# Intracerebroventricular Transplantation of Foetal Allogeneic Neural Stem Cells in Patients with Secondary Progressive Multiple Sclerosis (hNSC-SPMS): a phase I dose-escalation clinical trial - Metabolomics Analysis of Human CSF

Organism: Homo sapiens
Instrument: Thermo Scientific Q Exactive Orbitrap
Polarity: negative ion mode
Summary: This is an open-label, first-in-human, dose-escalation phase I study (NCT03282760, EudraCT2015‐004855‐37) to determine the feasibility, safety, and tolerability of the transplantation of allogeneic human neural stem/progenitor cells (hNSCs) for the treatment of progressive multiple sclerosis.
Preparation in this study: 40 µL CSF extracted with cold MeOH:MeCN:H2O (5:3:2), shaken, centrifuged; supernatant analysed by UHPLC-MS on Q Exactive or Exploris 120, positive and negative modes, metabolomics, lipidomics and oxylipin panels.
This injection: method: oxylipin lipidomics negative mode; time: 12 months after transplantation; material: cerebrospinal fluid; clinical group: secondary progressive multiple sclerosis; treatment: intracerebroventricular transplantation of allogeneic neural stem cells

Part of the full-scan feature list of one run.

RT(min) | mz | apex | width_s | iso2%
0.59 | 508.8708 | 1.1e5 | 1 | -
0.59 | 306.9900 | 1.1e5 | 1 | -
0.59 | 576.8592 | 1.0e5 | 1 | -
0.59 | 360.9618 | 9.1e4 | 1 | -
0.59 | 193.9260 | 9.1e4 | 3 | -
0.59 | 338.9797 | 8.3e4 | 1 | -
0.59 | 644.8464 | 8.2e4 | 1 | -
0.59 | 428.9485 | 7.3e4 | 2 | -
0.59 | 173.0298 | 7.2e4 | 5 | -
0.59 | 114.9350 | 6.8e4 | 8 | -
0.59 | 547.8561 | 6.4e4 | 1 | -
0.59 | 159.1868 | 5.6e4 | 2 | -
0.59 | 727.8792 | 5.5e4 | 2 | -
0.59 | 748.8709 | 3.1e5 | 2 | 34
0.59 | 258.9158 | 2.2e5 | 2 | -
0.59 | 365.8880 | 2.1e5 | 2 | -
0.59 | 462.8782 | 1.6e5 | 2 | -
0.59 | 329.9016 | 1.5e5 | 2 | -
0.59 | 433.8752 | 1.1e5 | 2 | -
0.59 | 530.8656 | 1.1e5 | 2 | -
0.59 | 261.9142 | 1.0e5 | 2 | -
0.59 | 322.9138 | 1.0e5 | 2 | -
0.59 | 254.9263 | 9.9e4 | 2 | -
0.59 | 501.8627 | 9.9e4 | 2 | -
0.59 | 328.9038 | 9.6e4 | 2 | -
0.59 | 569.8490 | 8.4e4 | 2 | -
0.59 | 378.9166 | 7.6e4 | 2 | -
0.59 | 420.9828 | 7.2e4 | 2 | -
0.59 | 239.0147 | 5.8e4 | 2 | -
0.59 | 463.0410 | 5.1e4 | 2 | -
0.59 | 410.8600 | 4.9e4 | 2 | -
0.60 | 397.8887 | 3.2e5 | 2 | -
0.60 | 292.9868 | 2.6e5 | 3 | -
0.60 | 564.9373 | 2.3e5 | 2 | -
0.60 | 632.9252 | 2.0e5 | 2 | -
0.60 | 396.8909 | 1.6e5 | 2 | -
0.60 | 598.8528 | 1.4e5 | 2 | -
0.60 | 666.8407 | 1.3e5 | 2 | -
0.60 | 646.9406 | 1.3e5 | 2 | -
0.60 | 297.9006 | 1.1e5 | 2 | -
0.60 | 734.8280 | 1.0e5 | 2 | -
0.60 | 718.8525 | 9.7e4 | 2 | -
0.60 | 582.8774 | 9.4e4 | 2 | -
0.60 | 637.8368 | 6.6e4 | 2 | -
0.60 | 668.8420 | 6.5e4 | 2 | -
0.60 | 129.9745 | 6.4e4 | 2 | -
0.60 | 196.9711 | 5.9e4 | 2 | -
0.60 | 371.9011 | 5.1e4 | 2 | -
0.60 | 116.9330 | 4.7e4 | 2 | -
0.60 | 548.8580 | 4.2e4 | 2 | -
0.60 | 363.6632 | 4.0e4 | 2 | -
0.60 | 290.9712 | 3.3e4 | 2 | -
0.60 | 184.0972 | 2.7e4 | 10 | -
0.60 | 171.0265 | 2.6e5 | 3 | -
0.60 | 496.9501 | 2.1e5 | 2 | -
0.60 | 581.1409 | 2.0e5 | 38 | -
0.60 | 428.9614 | 2.0e5 | 2 | -
0.60 | 213.0849 | 1.5e5 | 2 | -
0.60 | 700.9124 | 1.5e5 | 2 | -
0.60 | 173.1035 | 1.4e5 | 6 | -
0.60 | 578.9530 | 1.2e5 | 2 | -
0.60 | 650.8651 | 1.0e5 | 2 | -
0.60 | 786.8401 | 9.1e4 | 2 | -
0.60 | 131.0814 | 8.5e4 | 3 | -
0.60 | 601.8512 | 7.3e4 | 1 | -
0.60 | 600.8542 | 7.1e4 | 2 | -
0.60 | 533.8643 | 7.1e4 | 1 | -
0.60 | 445.0542 | 6.9e4 | 2 | -
0.60 | 465.8760 | 6.6e4 | 2 | -
0.60 | 154.9951 | 6.1e4 | 2 | -
0.60 | 439.8884 | 4.1e4 | 1 | -
0.61 | 781.8626 | 2.8e5 | 2 | -
0.61 | 360.9741 | 2.5e5 | 3 | -
0.61 | 793.3619 | 2.4e5 | 1 | -
0.61 | 747.8693 | 1.9e5 | 2 | -
0.61 | 688.9982 | 1.4e5 | 2 | -
0.61 | 782.3644 | 1.3e5 | 1 | -
0.61 | 768.8994 | 1.3e5 | 2 | -
0.61 | 725.3740 | 1.2e5 | 1 | -
0.61 | 417.0479 | 1.1e5 | 2 | -
0.61 | 145.0971 | 1.1e5 | 3 | -
0.61 | 485.0353 | 1.0e5 | 2 | -
0.61 | 621.0100 | 1.0e5 | 2 | -
0.61 | 553.0232 | 9.2e4 | 2 | -
0.61 | 581.0293 | 8.8e4 | 2 | -
0.61 | 649.0161 | 8.8e4 | 1 | -
0.61 | 513.0410 | 8.2e4 | 2 | -
0.61 | 756.9849 | 8.1e4 | 1 | -
0.61 | 349.0607 | 7.9e4 | 2 | -
0.61 | 717.0043 | 7.5e4 | 2 | -
0.61 | 603.9090 | 6.7e4 | 1 | -
0.61 | 669.8391 | 6.2e4 | 2 | -
0.61 | 304.9480 | 6.1e4 | 1 | -
0.61 | 380.0063 | 5.9e4 | 2 | -
0.61 | 312.0190 | 4.7e4 | 2 | -
0.61 | 134.0460 | 4.6e4 | 2 | -
0.61 | 297.9542 | 4.5e4 | 2 | -
0.61 | 468.8964 | 3.3e5 | 2 | -
0.61 | 690.8794 | 2.5e5 | 1 | -
0.61 | 759.3682 | 2.1e5 | 1 | -
0.61 | 766.8533 | 1.4e5 | 1 | -
0.61 | 249.3702 | 1.2e5 | 2 | -
0.61 | 317.5368 | 1.2e5 | 2 | -
0.61 | 748.3711 | 8.3e4 | 1 | -
0.61 | 385.7238 | 7.0e4 | 2 | -
0.61 | 156.0556 | 3.2e4 | 2 | -
0.62 | 556.8739 | 2.7e5 | 1 | -
0.62 | 488.8870 | 1.5e5 | 2 | -
0.63 | 354.9092 | 3.2e5 | 1 | -
0.63 | 164.9465 | 1.9e5 | 1 | -
0.63 | 302.8467 | 3.0e5 | 1 | -
0.63 | 602.7036 | 2.9e5 | 1 | -
0.63 | 726.6516 | 2.2e5 | 1 | -
0.64 | 292.8179 | 3.2e5 | 4 | -
0.64 | 342.9133 | 3.0e5 | 1 | -
0.64 | 294.8147 | 2.8e5 | 4 | -
0.64 | 476.7571 | 2.7e5 | 2 | -
0.64 | 716.6241 | 2.7e5 | 1 | -
0.64 | 708.5919 | 2.6e5 | 3 | -
0.64 | 274.9262 | 2.3e5 | 7 | -
0.64 | 400.8717 | 2.2e5 | 1 | -
0.64 | 352.7735 | 2.2e5 | 3 | -
0.64 | 398.8750 | 2.1e5 | 2 | -
0.64 | 644.6425 | 2.0e5 | 4 | -
0.64 | 264.8669 | 2.0e5 | 3 | -
0.64 | 350.8112 | 2.0e5 | 2 | -
0.64 | 594.6716 | 2.0e5 | 1 | -
0.64 | 214.9699 | 1.6e5 | 3 | -
0.64 | 224.9989 | 1.6e5 | 2 | -
0.64 | 350.7765 | 1.5e5 | 3 | -
0.64 | 164.9085 | 1.4e5 | 2 | -
0.64 | 574.7481 | 1.3e5 | 1 | -
0.64 | 213.0487 | 3.2e5 | 2 | -
0.64 | 262.9301 | 2.6e5 | 2 | -
0.64 | 704.5989 | 2.4e5 | 2 | -
0.64 | 266.8640 | 2.1e5 | 7 | -
0.64 | 408.7698 | 2.0e5 | 7 | -
0.64 | 120.9535 | 2.0e5 | 3 | -
0.64 | 756.5227 | 2.0e5 | 7 | -
0.64 | 324.8228 | 1.8e5 | 7 | -
0.64 | 516.7892 | 1.7e5 | 2 | -
0.64 | 208.9048 | 1.6e5 | 6 | -
0.64 | 322.8256 | 1.4e5 | 3 | -
0.64 | 662.5732 | 1.4e5 | 3 | -
0.64 | 180.0586 | 1.4e5 | 2 | -
0.64 | 514.7925 | 1.4e5 | 1 | -
0.64 | 224.8648 | 1.3e5 | 2 | -
0.65 | 526.6837 | 2.7e5 | 7 | -
0.65 | 260.9635 | 2.2e5 | 6 | -
0.65 | 468.7252 | 2.1e5 | 2 | -
0.65 | 754.5255 | 2.0e5 | 4 | -
0.65 | 480.7044 | 1.5e5 | 3 | -
0.65 | 410.7322 | 1.5e5 | 4 | -
0.65 | 682.6329 | 1.4e5 | 1 | -
0.65 | 536.6664 | 1.4e5 | 2 | -
0.65 | 694.5700 | 3.2e5 | 7 | -
0.65 | 657.5587 | 2.2e5 | 6 | -
0.65 | 258.8323 | 1.4e5 | 3 | -
0.66 | 260.9792 | 2.9e5 | 8 | -
0.66 | 206.9079 | 2.2e5 | 7 | -
0.66 | 629.5770 | 2.1e5 | 6 | -
0.66 | 112.9217 | 1.9e5 | 4 | -
0.66 | 730.6389 | 1.5e5 | 3 | -
0.66 | 460.6936 | 1.5e5 | 3 | -
0.66 | 604.6137 | 1.3e5 | 2 | -
0.66 | 214.7056 | 2.0e5 | 3 | -
0.66 | 672.6806 | 1.9e5 | 7 | -
0.66 | 524.6404 | 1.5e5 | 2 | -
0.66 | 352.7622 | 1.3e5 | 2 | -
0.67 | 654.5406 | 3.1e5 | 5 | -
0.67 | 594.5849 | 2.8e5 | 5 | -
0.67 | 380.8902 | 2.5e5 | 7 | -
0.67 | 651.5466 | 2.2e5 | 3 | -
0.67 | 262.9760 | 2.1e5 | 7 | -
0.67 | 575.1065 | 1.7e5 | 6 | -
0.67 | 627.5804 | 1.7e5 | 6 | -
0.67 | 162.9947 | 1.5e5 | 4 | -
0.67 | 456.6543 | 3.3e5 | 5 | -
0.67 | 612.7246 | 2.9e5 | 7 | -
0.67 | 767.4378 | 2.5e5 | 4 | -
0.67 | 793.4249 | 2.5e5 | 5 | -
0.67 | 634.5690 | 2.4e5 | 6 | -
0.67 | 741.4804 | 2.3e5 | 5 | -
0.67 | 644.5533 | 2.3e5 | 6 | -
0.67 | 614.7219 | 2.2e5 | 6 | -
0.67 | 596.5820 | 2.2e5 | 5 | -
0.67 | 503.6311 | 1.8e5 | 3 | -
0.67 | 636.5671 | 1.5e5 | 5 | -
0.67 | 412.7176 | 1.5e5 | 3 | -
0.68 | 530.6312 | 3.1e5 | 5 | -
0.68 | 638.5180 | 3.0e5 | 4 | -
0.68 | 139.9205 | 2.9e5 | 5 | -
0.68 | 670.6846 | 2.4e5 | 8 | -
0.68 | 651.5222 | 2.4e5 | 5 | -
0.68 | 732.5592 | 2.2e5 | 6 | -
0.68 | 256.8351 | 2.2e5 | 6 | -
0.68 | 466.6815 | 2.0e5 | 5 | -
0.68 | 472.6733 | 2.0e5 | 6 | -
0.68 | 400.7380 | 1.9e5 | 5 | -
0.68 | 771.4583 | 1.8e5 | 3 | -
